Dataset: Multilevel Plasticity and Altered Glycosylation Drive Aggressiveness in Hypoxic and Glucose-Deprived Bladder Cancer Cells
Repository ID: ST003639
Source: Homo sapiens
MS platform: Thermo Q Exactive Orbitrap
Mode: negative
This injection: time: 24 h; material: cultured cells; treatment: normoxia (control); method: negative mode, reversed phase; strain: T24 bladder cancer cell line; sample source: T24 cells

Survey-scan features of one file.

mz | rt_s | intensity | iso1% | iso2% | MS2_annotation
530.3038 | 471 | 8.7e5 | 25 | 36 |
164.8357 | 472 | 2.1e6 | 3 | 11 |
478.2956 | 473 | 1.4e6 | 21 | - |
239.0678 | 475 | 2.8e6 | 10 | - |
566.3483 | 477 | 2.5e6 | 29 | 6 |
295.2288 | 479 | 2.6e6 | 18 | - |
158.9781 | 479 | 2.0e6 | - | - |
388.1568 | 480 | 2.5e6 | 27 | 3 |
478.2955 | 487 | 7.1e6 | 26 | 4 |
436.2848 | 488 | 8.1e6 | 23 | 3 |
233.1551 | 488 | 9.3e5 | 15 | - |
271.2288 | 489 | 1.2e6 | 17 | - |
566.3483 | 491 | 8.2e6 | 32 | 6 |
155.8737 | 491 | 1.8e6 | - | - |
157.8715 | 491 | 1.1e6 | - | - |
583.3386 | 491 | 9.9e5 | 28 | - |
526.3534 | 492 | 7.3e5 | 32 | - |
250.1455 | 495 | 2.4e6 | 14 | - |
158.9781 | 496 | 1.7e6 | - | - |
297.2445 | 499 | 1.3e6 | 20 | - |
524.3377 | 499 | 8.5e5 | 28 | - |
146.0103 | 505 | 1.4e6 | - | - |
462.3009 | 507 | 1.2e6 | 27 | - |
186.8640 | 508 | 1.6e6 | - | - |
213.8833 | 508 | 1.3e6 | - | - |
188.8612 | 509 | 9.7e5 | - | - |
269.2132 | 513 | 8.5e5 | 17 | - |
209.9492 | 521 | 2.5e6 | 13 | 14 |
228.9945 | 521 | 2.5e6 | - | - | C4H3F6O4-
225.9270 | 521 | 8.6e5 | - | - |
182.9884 | 525 | 1.2e7 | - | - | C3HF6O2-
804.5796 | 525 | 1.0e6 | 49 | 14 |
199.1704 | 527 | 1.6e6 | 12 | - |
174.9558 | 530 | 5.0e6 | - | - |
130.9915 | 538 | 7.2e6 | - | - |
250.1455 | 538 | 4.4e6 | 15 | - |
480.3113 | 544 | 3.8e6 | 26 | 4 |
568.3642 | 554 | 1.0e6 | 28 | 6 |
169.8338 | 561 | 1.6e6 | - | - |
255.8229 | 561 | 9.2e5 | - | - |
257.8199 | 561 | 9.0e5 | - | - |
171.8312 | 561 | 7.6e5 | - | - |
167.8364 | 562 | 1.1e6 | - | - |
146.0103 | 563 | 1.8e6 | - | - |
197.8080 | 566 | 2.0e6 | - | - |
195.8109 | 567 | 1.5e6 | - | - |
199.8050 | 567 | 9.2e5 | 3 | - |
464.3161 | 570 | 1.4e6 | 25 | 3 |
146.0102 | 589 | 2.3e6 | - | - |
271.2288 | 597 | 5.5e6 | 18 | 2 |
227.2020 | 599 | 3.1e6 | 16 | - |
327.2341 | 607 | 1.7e6 | 23 | - |
253.2180 | 612 | 1.1e7 | 18 | 1 |
297.2444 | 612 | 1.0e6 | 18 | - |
303.2340 | 618 | 9.0e5 | 25 | - |
681.2991 | 618 | 8.7e5 | 38 | - |
146.0102 | 619 | 4.3e6 | - | - |
144.9912 | 620 | 1.3e6 | - | - |
329.2497 | 626 | 7.5e5 | 26 | - |
279.2338 | 627 | 5.6e6 | 19 | 2 |
136.8911 | 627 | 4.6e6 | - | - |
135.8941 | 627 | 1.5e6 | 5 | - |
161.9132 | 627 | 1.4e6 | - | - |
375.2765 | 627 | 1.1e6 | 25 | - |
365.2475 | 627 | 7.7e5 | 24 | 34 |
172.0392 | 627 | 7.4e5 | - | - |
146.0102 | 635 | 6.6e6 | - | - |
144.9912 | 635 | 1.8e6 | - | - |
578.3502 | 640 | 1.4e6 | 30 | - |
267.2338 | 640 | 1.1e6 | 15 | - |
161.9131 | 643 | 1.6e6 | - | - |
761.5565 | 643 | 7.5e5 | 43 | 11 |
139.0063 | 644 | 9.5e5 | - | - |
118.0039 | 647 | 1.7e6 | - | - |
604.3660 | 648 | 1.5e6 | 33 | 7 |
807.5266 | 650 | 8.6e5 | 41 | 23 |
265.1487 | 651 | 3.3e8 | 14 | 4 |
245.9848 | 651 | 3.5e6 | - | - |
402.2193 | 652 | 1.0e6 | 17 | - |
553.2869 | 652 | 9.4e5 | 27 | - |
365.0743 | 652 | 8.5e5 | 20 | - |
531.3047 | 652 | 7.7e5 | 29 | - |
265.1430 | 654 | 2.9e6 | - | - |
350.1266 | 654 | 2.6e6 | 13 | - |
265.1372 | 655 | 1.8e6 | 14 | - |
297.1537 | 655 | 1.5e6 | 20 | 5 |
265.2656 | 655 | 8.3e5 | 14 | - |
296.9823 | 656 | 9.2e5 | - | - |
139.0063 | 659 | 1.3e6 | - | - |
887.5190 | 660 | 3.3e6 | 49 | 42 |
914.5381 | 660 | 9.6e5 | 56 | 16 |
255.2336 | 661 | 8.5e6 | 17 | - |
116.9277 | 661 | 4.3e6 | - | - |
161.9131 | 661 | 3.1e6 | - | - |
144.9912 | 661 | 2.6e6 | - | - |
146.0102 | 663 | 1.5e7 | - | - |
144.9912 | 667 | 2.8e6 | - | - |
142.9232 | 668 | 8.3e5 | - | - |
281.2493 | 671 | 2.1e7 | 20 | 2 |
134.8939 | 671 | 1.6e7 | - | - |
112.9847 | 671 | 1.5e7 | 2 | - |
146.9652 | 671 | 1.4e7 | - | - |
136.8910 | 671 | 5.3e6 | - | - |
130.9914 | 671 | 3.7e6 | - | - |
199.0584 | 671 | 2.2e6 | 6 | - |
135.8940 | 671 | 1.8e6 | 6 | 33 |
82.9530 | 671 | 1.0e6 | - | - |
132.8994 | 671 | 8.4e5 | - | - |
167.9313 | 672 | 9.4e5 | - | - |
118.0039 | 676 | 3.3e6 | - | - |
139.0063 | 678 | 1.8e6 | - | - |
139.0063 | 684 | 2.2e6 | - | - |
156.9629 | 685 | 1.4e6 | - | - |
126.9282 | 688 | 9.3e5 | - | - |
146.0101 | 689 | 2.9e7 | - | - |
144.9912 | 689 | 3.6e6 | - | - |
178.8801 | 694 | 2.6e6 | - | - |
135.9702 | 694 | 2.0e6 | - | - |
105.9595 | 694 | 2.0e6 | - | - |
403.3077 | 694 | 7.9e5 | 21 | - |
144.9912 | 695 | 4.1e6 | 4 | 1 |
156.9629 | 695 | 1.5e6 | - | - |
393.2790 | 695 | 9.5e5 | 25 | 30 |
146.0101 | 697 | 5.2e7 | 6 | 1 |
139.0063 | 697 | 3.2e6 | - | - |
109.0034 | 697 | 2.4e6 | 5 | 12 |
185.0215 | 697 | 1.5e6 | 7 | - |
248.9738 | 698 | 1.7e7 | 2 | - |
125.9280 | 698 | 1.2e7 | 1 | 3 |
109.9987 | 698 | 3.5e6 | 4 | - |
99.9248 | 698 | 1.9e6 | - | - |
137.0097 | 698 | 8.6e5 | - | - |
139.9286 | 698 | 8.4e5 | - | - |
185.9817 | 698 | 7.9e5 | - | - |
118.0149 | 699 | 1.9e7 | 4 | - |
141.9231 | 699 | 1.7e7 | 1 | 3 |
118.0040 | 699 | 8.6e6 | 5 | - |
94.0036 | 699 | 3.9e6 | 3 | - |
162.0052 | 699 | 3.1e6 | 9 | - |
121.9987 | 699 | 2.4e6 | 4 | - |
153.9915 | 699 | 2.4e6 | 4 | - |
142.9233 | 699 | 1.9e6 | 8 | - |
126.9282 | 699 | 1.3e6 | 5 | - |
157.9181 | 699 | 1.3e6 | - | - |
149.9938 | 699 | 1.3e6 | - | - |
93.0084 | 699 | 1.3e6 | - | - |
180.8785 | 699 | 1.0e6 | - | - |
147.0072 | 699 | 9.8e5 | 5 | - |
109.9330 | 699 | 8.4e5 | - | - |
169.0151 | 699 | 8.3e5 | 7 | - |
286.9769 | 699 | 7.6e5 | 8 | - |
170.0216 | 699 | 7.3e5 | - | - |
309.1750 | 701 | 2.5e6 | 16 | - |
311.1696 | 702 | 5.9e6 | 19 | 4 |
158.9750 | 714 | 2.0e6 | - | - |
116.9277 | 715 | 6.9e6 | - | - |
353.2014 | 715 | 1.2e6 | - | - |
325.1853 | 719 | 7.9e6 | 20 | 4 |
134.8939 | 719 | 7.1e6 | - | - |
293.1802 | 719 | 5.0e6 | 14 | 5 |
146.0102 | 724 | 1.2e7 | - | - |
144.9912 | 726 | 3.9e6 | - | - |
182.9884 | 735 | 5.3e6 | 3 | - | C3HF6O2-
339.2009 | 739 | 5.2e6 | 21 | 4 |
337.2066 | 740 | 1.0e6 | 21 | - |
283.2651 | 741 | 1.8e7 | 20 | 2 |
144.9912 | 741 | 4.0e6 | - | - |
146.9653 | 743 | 1.1e7 | - | - |
134.8939 | 743 | 9.9e6 | - | - |
172.0392 | 743 | 8.0e5 | - | - |
141.9231 | 744 | 5.3e6 | - | - |
135.9444 | 748 | 2.2e6 | - | - |
309.2809 | 749 | 2.9e6 | 22 | - |
175.8733 | 751 | 4.8e6 | - | - |
134.8939 | 753 | 6.6e6 | - | - |
117.9278 | 754 | 9.0e5 | - | - |
599.5027 | 754 | 8.0e5 | 35 | 9 |
143.9009 | 756 | 1.5e7 | - | - |
79.9562 | 756 | 7.0e6 | - | - |
135.9444 | 756 | 5.1e6 | - | - |
137.9398 | 756 | 1.9e6 | - | - |
144.9912 | 758 | 5.1e6 | - | - |
509.2901 | 762 | 1.2e6 | 29 | - |
79.9562 | 764 | 8.4e6 | - | - |
485.2842 | 764 | 9.8e5 | 32 | 10 |
169.9042 | 766 | 9.7e5 | - | - |
134.8939 | 768 | 6.1e6 | - | - |
146.0101 | 769 | 9.9e6 | - | - |
141.9232 | 769 | 4.8e6 | - | - |
226.8622 | 769 | 2.3e6 | - | - |
139.0063 | 769 | 2.2e6 | - | - |
256.8389 | 769 | 2.2e6 | - | - |
143.9009 | 770 | 2.1e7 | - | - |
224.8664 | 770 | 1.2e7 | - | - |
79.9562 | 770 | 9.3e6 | - | - |
135.9444 | 770 | 8.3e6 | 3 | 36 |
175.8733 | 770 | 7.7e6 | - | - |
145.8967 | 770 | 2.8e6 | - | - |
144.9087 | 770 | 2.1e6 | - | - |
95.9158 | 770 | 1.5e6 | - | - |
